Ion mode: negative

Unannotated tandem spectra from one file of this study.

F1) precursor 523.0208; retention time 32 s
strong (>30%): 217.003 359.015
medium (5-30%): 59.014 201.026 276.929 358.934 376.944 440.937

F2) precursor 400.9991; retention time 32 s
strong (>30%): 194.982 236.992 319.000
medium (5-30%): 161.011 176.972 176.988 276.969 336.994
weak (<5%): 294.983

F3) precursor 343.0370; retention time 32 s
strong (>30%): 201.026
medium (5-30%): 59.014 178.951 196.978 260.953 343.037

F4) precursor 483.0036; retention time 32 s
strong (>30%): 236.992 319.000 336.994
medium (5-30%): 161.011 176.989 194.982 276.972 276.985 294.983 340.978 400.988
weak (<5%): 176.971 217.003 258.975 358.977 418.997

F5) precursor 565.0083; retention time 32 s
strong (>30%): 319.000
medium (5-30%): 141.017 161.011 176.989 194.982 236.992 276.987 336.994 340.977 401.003 418.921 418.997 422.981 440.979 482.990
weak (<5%): 258.974

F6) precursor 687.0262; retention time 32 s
strong (>30%): 217.003 359.015
medium (5-30%): 56.918 59.014 116.973 141.017 154.022 201.026 214.226 276.933 391.694 398.924 440.935 441.018 458.892 522.936 637.898 661.560

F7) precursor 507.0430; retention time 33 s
strong (>30%): 201.026 343.037
medium (5-30%): 59.014 196.980 260.954 278.983 283.029 342.956 342.976
weak (<5%): 178.951 178.978 260.981 360.986

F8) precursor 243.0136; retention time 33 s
strong (>30%): 161.011
medium (5-30%): 59.014 117.021

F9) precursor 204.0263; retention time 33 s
strong (>30%): 59.014 60.017 204.026
medium (5-30%): 61.018 61.988 122.025 160.036
weak (<5%): 161.895

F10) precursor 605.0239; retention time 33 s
strong (>30%): 217.003 359.014
medium (5-30%): 59.014 141.017 201.025 276.932 299.006 353.163 376.940 494.036 531.558 540.936
weak (<5%): 130.881 135.839 155.984 406.943 522.985 546.680

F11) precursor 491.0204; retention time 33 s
strong (>30%): 163.008 245.011 327.015
medium (5-30%): 178.018 197.889 453.817

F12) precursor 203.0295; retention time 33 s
strong (>30%): 59.014
medium (5-30%): 61.018 120.938
weak (<5%): 159.033

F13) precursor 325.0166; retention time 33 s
strong (>30%): 161.011
medium (5-30%): 243.014

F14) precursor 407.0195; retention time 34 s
strong (>30%): 161.011 243.014
medium (5-30%): 141.017 325.017

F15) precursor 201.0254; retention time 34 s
strong (>30%): 59.014
medium (5-30%): 118.942 201.026
weak (<5%): 157.036

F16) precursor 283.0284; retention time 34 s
strong (>30%): 59.014 201.026

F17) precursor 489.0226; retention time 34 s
strong (>30%): 161.011 243.014 325.017
medium (5-30%): 141.017 407.020

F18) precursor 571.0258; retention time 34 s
strong (>30%): 161.011 243.014 325.017
medium (5-30%): 141.017 407.020

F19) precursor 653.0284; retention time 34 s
strong (>30%): 161.011 243.014 325.017 407.020
medium (5-30%): 118.970 141.017 489.020

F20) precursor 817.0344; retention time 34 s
strong (>30%): 161.011 243.014 325.017 407.020
medium (5-30%): 141.017 489.023
weak (<5%): 59.014 571.025

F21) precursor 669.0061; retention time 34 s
strong (>30%): 176.988 258.991 340.996 422.999
medium (5-30%): 141.017 217.003 276.985 358.987 504.984
weak (<5%): 161.011 201.026 325.016 380.971

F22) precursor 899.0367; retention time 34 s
strong (>30%): 161.011 243.014 325.017 407.020 489.023
medium (5-30%): 141.017 223.020 227.101 473.109 571.028
weak (<5%): 347.012

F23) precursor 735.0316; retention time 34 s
strong (>30%): 161.011 243.014 325.017 407.020
medium (5-30%): 141.017 489.021

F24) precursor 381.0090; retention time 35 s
strong (>30%): 217.003
medium (5-30%): 59.014 174.993
weak (<5%): 299.006

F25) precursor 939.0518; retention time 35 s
strong (>30%): 141.017 201.025 283.028 365.031 447.035
medium (5-30%): 118.969 217.003 223.020 282.948 305.023 364.951 387.025 528.957 529.037 610.963
weak (<5%): 59.014

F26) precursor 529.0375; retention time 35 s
strong (>30%): 201.026 283.029
medium (5-30%): 59.014 141.017 365.032

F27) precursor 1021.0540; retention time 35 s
strong (>30%): 141.017 201.026 283.029 365.031 447.035
medium (5-30%): 118.970 223.020 282.948 299.006 305.023 347.011 364.951 387.026 446.953 528.958 529.035 610.959 692.963

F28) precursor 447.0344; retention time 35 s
strong (>30%): 200.945 201.026 282.948
medium (5-30%): 364.951
weak (<5%): 59.014

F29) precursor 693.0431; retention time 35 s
strong (>30%): 201.025 283.029
medium (5-30%): 118.970 141.017 364.950 365.031 447.035
weak (<5%): 59.014

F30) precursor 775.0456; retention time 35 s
strong (>30%): 201.025 283.029 365.031
medium (5-30%): 118.969 141.017 447.035
weak (<5%): 59.014

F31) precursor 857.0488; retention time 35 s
strong (>30%): 141.017 201.025 283.028 365.031 447.035
medium (5-30%): 118.970 217.003 223.020 305.023
weak (<5%): 387.026 529.032

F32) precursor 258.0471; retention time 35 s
strong (>30%): 176.044
medium (5-30%): 258.047

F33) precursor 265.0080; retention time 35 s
strong (>30%): 59.014 101.002 141.017 183.005

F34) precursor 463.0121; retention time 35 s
strong (>30%): 217.003
medium (5-30%): 299.006

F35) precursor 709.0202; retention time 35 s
strong (>30%): 217.003 299.006
medium (5-30%): 381.009 463.012

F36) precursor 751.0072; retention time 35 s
strong (>30%): 176.988 258.991 340.994 422.998
medium (5-30%): 161.011 217.003 243.014 258.048 505.000
weak (<5%): 325.017

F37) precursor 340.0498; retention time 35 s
strong (>30%): 176.044 258.048

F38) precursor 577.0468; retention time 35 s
strong (>30%): 141.017 167.031 249.034 331.037
medium (5-30%): 59.014 85.028 125.043 183.006 223.020 265.008 347.012 413.040
weak (<5%): 81.107 535.004

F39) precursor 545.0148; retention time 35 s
strong (>30%): 217.003
medium (5-30%): 299.006 381.009

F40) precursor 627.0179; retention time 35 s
strong (>30%): 200.945 217.003 282.948 299.006 364.951
medium (5-30%): 381.010 446.956

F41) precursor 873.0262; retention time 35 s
strong (>30%): 217.003 299.006 381.009 463.012
medium (5-30%): 141.017 201.026
weak (<5%): 545.014

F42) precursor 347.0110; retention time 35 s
strong (>30%): 101.002 141.017 183.005
medium (5-30%): 59.014 265.008

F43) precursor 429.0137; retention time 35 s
strong (>30%): 141.017 183.005 265.008
medium (5-30%): 59.014 101.002 347.012
weak (<5%): 223.020

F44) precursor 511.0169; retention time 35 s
strong (>30%): 141.017 183.005 265.008
medium (5-30%): 59.014 101.002 223.020 347.011

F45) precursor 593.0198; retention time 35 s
strong (>30%): 141.017 183.005 265.008 347.011
medium (5-30%): 59.014 101.002 223.020 429.015

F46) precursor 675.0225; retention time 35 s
strong (>30%): 141.017 183.005 265.008 347.011
medium (5-30%): 59.014 101.002 223.020 429.015 511.017

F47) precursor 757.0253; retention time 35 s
strong (>30%): 141.017 183.005 265.008 347.011
medium (5-30%): 59.014 101.002 223.020 429.015 511.017

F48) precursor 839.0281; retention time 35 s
strong (>30%): 141.017 183.005 265.008 347.011 511.017
medium (5-30%): 59.014 101.002 223.020 429.014
weak (<5%): 305.023 593.020

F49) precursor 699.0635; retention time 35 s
strong (>30%): 141.017
medium (5-30%): 59.014 125.043 207.046 223.020 289.050 305.023 371.053 387.026

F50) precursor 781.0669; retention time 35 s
strong (>30%): 141.017
medium (5-30%): 59.014 125.043 207.046 223.020 289.049 305.023 371.052 387.026 453.055

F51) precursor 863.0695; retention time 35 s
strong (>30%): 141.017
medium (5-30%): 59.014 125.043 207.046 223.020 289.049 305.023 371.052 387.026 453.055 469.029

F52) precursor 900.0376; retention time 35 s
strong (>30%): 141.017
medium (5-30%): 59.014 223.020 265.008 282.948 305.023 324.936 325.939 347.011 387.027 406.939 407.941 488.941 489.944 511.017 571.948 652.943 653.958

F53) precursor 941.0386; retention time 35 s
strong (>30%): 141.017 305.023 347.011
medium (5-30%): 201.026 203.023 223.020 265.008 282.948 285.002 285.024 366.950 367.004 367.031 387.027 429.014 469.029 511.018 593.018

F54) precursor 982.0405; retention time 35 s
strong (>30%): 141.017 305.023 347.011
medium (5-30%): 59.014 223.020 265.008 324.936 325.016 326.019 387.027 406.939 407.019 408.022 429.014 469.028 490.025 511.018 593.019

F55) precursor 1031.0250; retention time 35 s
strong (>30%): 141.017
medium (5-30%): 59.014 116.972 142.020 223.020 280.979 305.023 362.981 387.026 444.985 469.029
weak (<5%): 118.970 608.991

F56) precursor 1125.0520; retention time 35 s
strong (>30%): 141.017 223.020 305.023 387.026 469.029
medium (5-30%): 551.032 633.035 715.038

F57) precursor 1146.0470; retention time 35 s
strong (>30%): 141.017 305.023 347.011
medium (5-30%): 59.014 183.005 223.020 265.008 282.948 324.937 387.026 429.015 469.029 488.941 511.017 593.019
weak (<5%): 406.940 408.021 551.030

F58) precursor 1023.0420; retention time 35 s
strong (>30%): 141.017 223.020 305.023 347.011
medium (5-30%): 59.014 183.005 203.023 265.008 285.002 285.027 367.005 387.026 429.014 469.029 511.017 551.029 593.019 675.024

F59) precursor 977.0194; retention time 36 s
strong (>30%): 141.017 305.023
medium (5-30%): 59.014 223.020 387.026 402.804 469.029 484.805 551.033 566.807 648.813

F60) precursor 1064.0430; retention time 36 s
strong (>30%): 141.017 305.023 347.011
medium (5-30%): 223.020 243.014 265.008 325.017 326.019 387.026 407.019 408.023 429.016 469.030 490.025 511.016 572.028 593.020 675.022

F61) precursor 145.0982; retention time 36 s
strong (>30%): 145.098
weak (<5%): 114.056

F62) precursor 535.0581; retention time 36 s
strong (>30%): 125.043 141.017
medium (5-30%): 59.014 207.046 223.020 289.049 305.023
weak (<5%): 371.053

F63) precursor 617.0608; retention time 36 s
strong (>30%): 141.017
medium (5-30%): 59.014 125.043 207.046 223.020 289.050 305.023 371.053

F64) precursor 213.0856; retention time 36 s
strong (>30%): 131.083
medium (5-30%): 213.086

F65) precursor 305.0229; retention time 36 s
strong (>30%): 59.014 141.017

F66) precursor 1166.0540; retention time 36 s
strong (>30%): 141.017 265.008 347.011 429.014 511.017 593.020
medium (5-30%): 183.005 223.020 305.023 387.026 469.029 551.033 675.022 757.024
weak (<5%): 633.036

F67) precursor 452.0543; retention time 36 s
strong (>30%): 124.042 141.017
medium (5-30%): 59.014 125.043 206.045 223.020 288.049 288.112
weak (<5%): 105.897 119.971 216.182 245.912 261.248 277.801 295.844 364.352 421.475

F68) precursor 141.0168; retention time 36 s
strong (>30%): 59.014
medium (5-30%): 141.017

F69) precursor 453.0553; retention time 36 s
strong (>30%): 125.043 141.017
medium (5-30%): 59.014 207.046 223.020 289.049

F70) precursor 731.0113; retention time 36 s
strong (>30%): 141.017
medium (5-30%): 59.014 223.020 305.023 387.026

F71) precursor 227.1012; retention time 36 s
strong (>30%): 145.098
medium (5-30%): 227.102

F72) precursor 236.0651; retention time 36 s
strong (>30%): 154.062
medium (5-30%): 176.044

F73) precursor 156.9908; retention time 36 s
strong (>30%): 59.014

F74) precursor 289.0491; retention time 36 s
strong (>30%): 59.014 125.043 141.017
medium (5-30%): 207.046
